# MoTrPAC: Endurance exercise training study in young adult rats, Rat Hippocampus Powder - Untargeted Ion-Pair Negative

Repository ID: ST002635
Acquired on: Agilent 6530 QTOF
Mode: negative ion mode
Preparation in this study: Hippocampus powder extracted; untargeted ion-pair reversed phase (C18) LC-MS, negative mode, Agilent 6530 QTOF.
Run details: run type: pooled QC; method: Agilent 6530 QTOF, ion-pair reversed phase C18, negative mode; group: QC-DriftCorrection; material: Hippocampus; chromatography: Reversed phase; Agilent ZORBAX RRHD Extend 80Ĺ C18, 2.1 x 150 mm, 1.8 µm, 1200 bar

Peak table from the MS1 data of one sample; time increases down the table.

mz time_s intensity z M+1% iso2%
115.004 583 1.6e3 - - -
591.095 583 1.5e3 1 39 -
633.001 583 1.2e3 - - -
504.078 584 3.9e3 - - -
696.366 584 2.5e3 1 22 -
806.999 584 2.3e3 - - -
160.044 584 2.0e3 - - -
424.977 584 1.9e3 - - -
716.109 584 1.7e3 - - -
889.984 584 1.6e3 - - -
487.973 584 1.3e3 - - -
693.391 585 3.9e3 1 37 -
1185.092 586 2.6e3 1 42 -
561.969 586 2.1e3 - - -
195.992 586 1.7e3 - - -
369.275 586 1.5e3 - - -
137.037 586 1.5e3 - - -
678.013 586 1.3e3 - - -
539.985 587 2.8e3 - - -
981.976 587 2.0e3 - - -
659.935 587 1.6e3 - - -
827.046 587 1.5e3 1 36 -
500.963 587 1.4e3 - - -
725.055 587 1.3e3 - - -
1168.067 587 1.2e3 - - -
764.054 588 3.6e3 - - -
59.015 588 2.7e3 - - -
1057.952 588 2.6e3 - - -
1079.935 588 1.8e3 - - -
306.076 588 1.7e3 - - -
709.118 588 1.6e3 - - -
620.020 589 4.8e3 1 30 -
777.412 589 3.2e3 1 46 18
904.018 590 3.5e3 - - -
806.047 590 2.4e3 - - -
1180.031 590 2.3e3 - - -
1107.143 590 1.7e3 1 51 -
1017.964 590 1.5e3 - - -
216.910 590 1.4e3 - - -
1146.046 591 2.8e3 - - -
780.388 591 2.4e3 1 53 -
1102.083 591 2.1e3 1 44 -
1104.056 591 1.8e3 - - -
918.886 591 1.8e3 - - -
1068.121 591 1.2e3 - - -
798.935 592 5.0e3 - - -
436.957 592 3.8e3 - - -
1048.079 592 2.6e3 - - -
696.142 592 2.5e3 1 30 -
1160.914 592 2.3e3 - - -
820.919 592 2.2e3 - - -
458.939 592 2.1e3 - - -
641.206 592 1.8e3 - - -
545.973 592 1.6e3 - - -
1138.932 592 1.3e3 - - -
1062.946 593 5.1e3 1 16 -
885.969 593 4.7e3 1 40 -
1113.128 593 4.0e3 1 64 -
1046.982 593 2.0e3 - - -
1169.093 593 1.6e3 - - -
863.988 593 1.6e3 - - -
907.953 593 1.5e3 - - -
716.940 593 1.4e3 - - -
1010.135 593 1.2e3 - - -
720.011 594 4.0e3 - - -
722.948 594 3.8e3 - - -
912.076 594 3.0e3 1 32 -
345.010 594 2.7e3 - - -
782.018 594 2.5e3 1 35 -
1112.033 594 2.2e3 - - -
360.971 594 1.7e3 - - -
1147.046 594 1.5e3 1 52 -
1056.933 594 1.4e3 - - -
542.071 594 1.3e3 - - -
540.055 594 1.2e3 - - -
781.037 595 3.2e3 - - -
737.418 595 2.6e3 1 27 -
740.392 595 2.4e3 1 41 -
1143.969 595 2.3e3 - - -
905.965 595 2.2e3 - - -
1134.018 595 2.1e3 - - -
1171.966 595 1.6e3 1 53 -
686.051 595 1.5e3 - - -
973.005 595 1.4e3 - - -
594.062 595 1.3e3 - - -
951.139 595 1.3e3 - - -
794.020 595 1.2e3 - - -
974.502 595 1.2e3 1 49 -
999.109 596 5.4e3 1 32 -
441.041 596 3.4e3 - - -
807.046 596 3.3e3 - - -
369.000 596 2.5e3 - - -
681.071 596 2.3e3 1 42 -
869.050 596 1.9e3 1 39 -
773.075 596 1.8e3 - - -
1070.975 596 1.5e3 - - -
1021.082 596 1.3e3 - - -
826.039 596 1.2e3 - - -
538.001 596 1.2e3 - - -
809.982 597 5.7e3 1 24 12
1158.007 597 3.7e3 - - -
868.069 597 3.4e3 - - -
1136.024 597 2.7e3 - - -
803.975 597 2.2e3 1 30 -
980.931 597 1.2e3 1 49 -
897.015 598 5.5e3 - - -
693.000 598 5.0e3 1 16 -
1109.985 598 4.3e3 - - -
1088.004 598 3.7e3 1 43 -
530.008 598 3.6e3 1 24 -
824.413 598 3.0e3 1 47 -
1120.026 598 2.4e3 1 44 -
730.977 598 2.4e3 - - -
532.981 598 2.3e3 - - -
1142.011 598 2.2e3 1 43 -
918.997 598 2.1e3 1 46 -
1022.952 598 1.5e3 - - -
1197.018 599 3.9e3 1 31 -
1175.036 599 3.6e3 1 52 32
818.010 599 3.1e3 - - -
802.015 599 2.2e3 1 30 -
1131.971 599 2.0e3 - - -
791.973 599 1.8e3 - - -
682.956 599 1.7e3 - - -
831.965 599 1.6e3 - - -
1069.992 599 1.4e3 - - -
1133.001 599 1.4e3 - - -
891.898 599 1.2e3 - - -
769.989 600 5.5e3 - - -
821.437 600 2.8e3 1 55 -
670.960 600 2.0e3 1 26 -
552.997 600 1.8e3 - - -
674.083 600 1.6e3 - - -
673.969 600 1.5e3 - - -
674.988 600 1.4e3 - - -
320.977 600 1.2e3 - - -
662.011 601 3.4e3 1 30 -
513.005 601 1.9e3 - - -
898.015 601 1.8e3 - - -
1111.021 601 1.4e3 - - -
353.005 601 1.3e3 - - -
574.978 601 1.2e3 - - -
405.029 602 4.9e3 - - -
518.085 602 2.0e3 - - -
683.993 602 1.2e3 - - -
1015.554 604 2.1e3 1 49 20
485.103 604 1.5e3 - - -
784.418 605 3.8e3 1 31 -
662.157 605 3.5e3 1 28 -
781.443 605 3.3e3 1 43 17
683.215 605 1.2e3 - - -
611.145 606 4.9e3 1 39 -
1018.530 606 2.8e3 1 66 28
916.212 606 1.9e3 1 42 -
868.441 608 5.8e3 1 45 14
865.465 608 4.3e3 1 33 -
1059.580 608 3.6e3 1 51 16
493.107 608 1.6e3 - - -
360.087 610 1.8e3 - - -
722.948 612 2.8e3 - - -
360.971 612 2.0e3 - - -
1040.964 612 1.5e3 - - -
1062.944 612 1.4e3 - - -
744.931 612 1.4e3 - - -
700.966 613 5.4e3 - - -
338.989 613 3.6e3 - - -
828.444 613 2.7e3 1 46 -
825.468 613 2.6e3 1 41 -
744.127 613 1.9e3 - - -
766.108 613 1.6e3 - - -
390.117 614 1.5e3 - - -
426.114 614 1.3e3 - - -
762.168 615 2.1e3 1 45 22
565.144 615 1.4e3 - - -
217.066 616 4.6e3 - - -
1103.606 616 4.6e3 1 55 24
912.466 616 3.2e3 1 55 26
726.171 616 2.4e3 1 35 -
909.491 616 2.4e3 1 58 -
387.025 616 2.0e3 - - -
130.944 616 1.3e3 - - -
124.984 616 1.2e3 - - -
302.043 617 3.7e3 1 20 -
444.070 617 3.4e3 - - -
299.068 617 3.4e3 - - -
435.137 617 2.5e3 1 31 -
457.120 617 1.9e3 - - -
784.066 617 1.5e3 - - -
384.046 617 1.4e3 - - -
381.071 618 1.7e3 - - -
633.128 618 1.4e3 - - -
326.194 618 1.2e3 - - -
909.379 619 3.2e3 1 57 -
1071.211 619 2.0e3 - - -
1093.197 620 1.8e3 1 49 -
346.056 620 1.7e3 - - -
869.496 620 1.3e3 - - -
1194.633 621 5.1e3 1 56 36
1147.632 621 4.4e3 1 64 28
683.165 621 3.0e3 1 37 -
872.470 621 3.0e3 1 36 -
956.491 621 2.2e3 1 41 -
443.251 621 1.7e3 - - -
953.515 621 1.6e3 1 38 -
345.135 622 1.7e3 - - -
802.058 622 1.5e3 - - -
517.002 622 1.5e3 - - -
695.102 623 4.7e3 - - -
752.094 623 3.7e3 1 35 -
1043.157 623 2.8e3 1 33 -
637.122 623 2.7e3 - - -
572.220 623 2.7e3 1 41 -
717.085 623 2.4e3 - - -
407.068 623 1.9e3 - - -
1100.149 623 1.8e3 1 47 -
672.131 623 1.6e3 - - -
432.025 623 1.6e3 - - -
771.095 623 1.4e3 1 42 -
796.057 623 1.3e3 - - -
593.159 624 5.3e3 1 31 -
289.068 624 5.0e3 - - -
667.106 624 4.1e3 1 32 -
1075.184 624 3.5e3 1 56 -
941.212 624 3.3e3 1 51 -
401.057 624 3.3e3 - - -
730.112 624 3.1e3 1 48 -
991.135 624 2.9e3 1 44 -
665.063 624 2.7e3 1 31 -
963.196 624 2.6e3 1 34 -
1037.142 624 1.8e3 - - -
429.052 624 1.8e3 - - -
423.038 624 1.5e3 - - -
840.389 624 1.3e3 1 40 -
271.057 624 1.3e3 - - -
666.143 624 1.2e3 - - -
650.147 625 5.1e3 - - -
949.211 625 4.6e3 1 26 -
1078.166 625 4.4e3 1 61 16
749.113 625 4.3e3 1 31 -
146.046 625 4.2e3 - - -
1056.185 625 3.9e3 1 38 -
128.035 625 3.5e3 - - -
727.132 625 3.0e3 - - -
1015.160 625 2.9e3 1 54 -
998.198 625 2.3e3 - - -
643.080 625 2.3e3 1 28 -
68.328 625 2.2e3 - - -
1097.167 625 2.1e3 - - -
689.090 625 2.1e3 1 27 -
976.218 625 2.1e3 - - -
226.036 625 2.0e3 - - -
933.248 625 1.9e3 1 63 -
1188.440 625 1.8e3 1 85 -
1051.945 625 1.7e3 - - -
798.342 625 1.6e3 - - -
182.047 625 1.6e3 - - -
1166.460 625 1.5e3 1 58 -
1158.136 625 1.4e3 - - -
550.109 625 1.3e3 - - -
96.010 626 4.3e3 - - -
68.245 626 2.8e3 - - -
68.162 626 2.7e3 - - -
832.060 626 2.3e3 - - -
68.079 626 2.1e3 - - -
848.057 626 2.0e3 - - -
696.105 626 1.6e3 - - -
1094.164 626 1.4e3 1 53 -
862.370 626 1.4e3 - - -
1124.413 626 1.2e3 - - -
790.168 627 2.4e3 1 32 22
997.180 627 2.2e3 - - -
823.154 627 1.7e3 - - -
605.106 628 1.7e3 - - -
766.157 629 5.0e3 1 42 16
1191.657 629 3.6e3 1 62 25
587.097 629 2.9e3 - - -
1114.210 629 2.9e3 - - -
1136.193 629 2.7e3 - - -
1035.160 629 1.4e3 1 46 -
810.121 630 4.6e3 1 34 -
743.026 630 1.3e3 - - -
693.189 631 2.9e3 1 33 -
832.101 631 2.6e3 1 44 -
671.205 631 2.0e3 - - -
653.236 631 1.2e3 - - -
969.103 632 5.8e3 1 39 15
695.282 632 3.2e3 - - -
854.123 632 2.9e3 1 24 -
709.090 632 2.6e3 1 30 -
191.019 632 2.0e3 - - -
876.108 632 1.3e3 - - -
991.083 633 4.9e3 1 25 -
569.026 633 3.5e3 - - -
937.150 633 2.6e3 1 45 -
830.189 633 2.6e3 1 52 -
591.143 633 1.8e3 - - -
959.131 633 1.6e3 - - -
933.057 633 1.2e3 - - -
795.259 634 5.1e3 1 46 -
798.235 634 4.3e3 1 35 -
1081.380 634 3.2e3 1 74 42
883.213 634 1.7e3 - - -
877.261 634 1.3e3 - - -
692.198 634 1.3e3 - - -
509.140 635 5.0e3 1 25 13
515.090 635 2.7e3 1 27 -
512.115 635 2.6e3 1 48 -
654.004 635 2.1e3 1 36 -
600.067 635 1.8e3 - - -
130.944 635 1.3e3 - - -
738.981 635 1.2e3 - - -
410.145 637 3.7e3 1 30 -
347.149 637 2.0e3 - - -
622.990 638 5.7e3 1 24 -
707.970 638 3.2e3 - - -
685.986 638 2.2e3 - - -
793.099 638 2.1e3 1 36 -
429.151 638 1.3e3 - - -
792.945 639 2.0e3 - - -
877.922 639 1.7e3 - - -
708.123 640 4.2e3 1 34 -
645.010 640 1.7e3 - - -
771.115 640 1.4e3 - - -
665.155 641 2.4e3 1 52 -
521.983 641 2.0e3 - - -
891.109 642 2.6e3 1 60 -
771.069 642 1.6e3 - - -
1013.192 643 5.5e3 1 44 36
1035.174 643 3.4e3 1 50 15
828.113 643 2.7e3 1 38 -
497.065 643 2.3e3 - - -
1057.154 643 2.1e3 1 48 -
533.175 643 1.9e3 - - -
976.087 643 1.8e3 - - -
869.127 644 1.9e3 1 44 17
463.113 644 1.6e3 - - -
621.037 646 2.5e3 1 33 -
482.962 646 1.3e3 - - -
427.022 648 1.6e3 - - -
1127.200 648 1.3e3 - - -
707.078 649 4.5e3 1 34 -
638.031 649 4.0e3 1 21 -
1006.165 649 3.7e3 1 35 17
1028.147 649 3.6e3 1 33 -
729.059 649 2.1e3 - - -
1072.111 649 1.3e3 1 69 -
751.040 649 1.3e3 1 39 -
342.044 650 4.0e3 - - -
1192.090 650 3.7e3 1 41 26
432.126 650 2.8e3 - - -
419.988 650 2.2e3 - - -
827.057 650 1.8e3 - - -
1050.130 650 1.7e3 - - -
667.127 650 1.6e3 - - -
240.051 650 1.5e3 - - -
775.180 650 1.3e3 - - -
302.052 651 4.3e3 - - -
893.003 651 3.5e3 - - -
755.074 651 2.5e3 1 41 -
1034.969 651 1.9e3 - - -
914.985 651 1.8e3 1 28 -
1034.964 652 3.3e3 - - -
561.908 652 1.3e3 - - -
1012.984 653 3.1e3 1 24 -
1056.946 653 2.1e3 - - -
744.083 653 1.4e3 1 31 -
1078.928 653 1.3e3 - - -
728.152 653 1.3e3 1 66 -
612.948 654 3.0e3 1 15 -
634.931 654 2.2e3 - - -
549.952 654 1.9e3 - - -
768.180 656 1.9e3 - - -
674.029 659 2.5e3 1 32 -
663.047 663 1.4e3 1 40 -
662.217 663 1.2e3 - - -
462.192 664 1.2e3 - - -
449.105 666 1.8e3 - - -
387.026 667 1.2e3 - - -
132.924 673 5.2e3 - - -
178.977 673 4.9e3 - - -
194.989 673 4.1e3 - - -
84.991 673 3.2e3 - - -
395.148 673 2.5e3 - - -
443.182 673 2.3e3 1 21 -
241.010 673 2.2e3 - - -
945.132 674 2.2e3 1 35 21
459.192 674 1.8e3 1 25 -
967.111 674 1.3e3 - - -
115.921 675 2.8e3 - - -
130.992 675 2.0e3 - - -
1146.067 676 4.4e3 1 45 26
1109.124 676 1.4e3 - - -
1131.104 676 1.3e3 1 57 -
112.986 677 5.0e3 - - -
226.994 677 2.4e3 - - -
1082.165 677 2.3e3 2 100 -
546.078 677 1.3e3 - - -
535.083 678 4.1e3 2 39 -
838.129 678 3.0e3 1 25 -
377.190 678 2.4e3 1 33 -
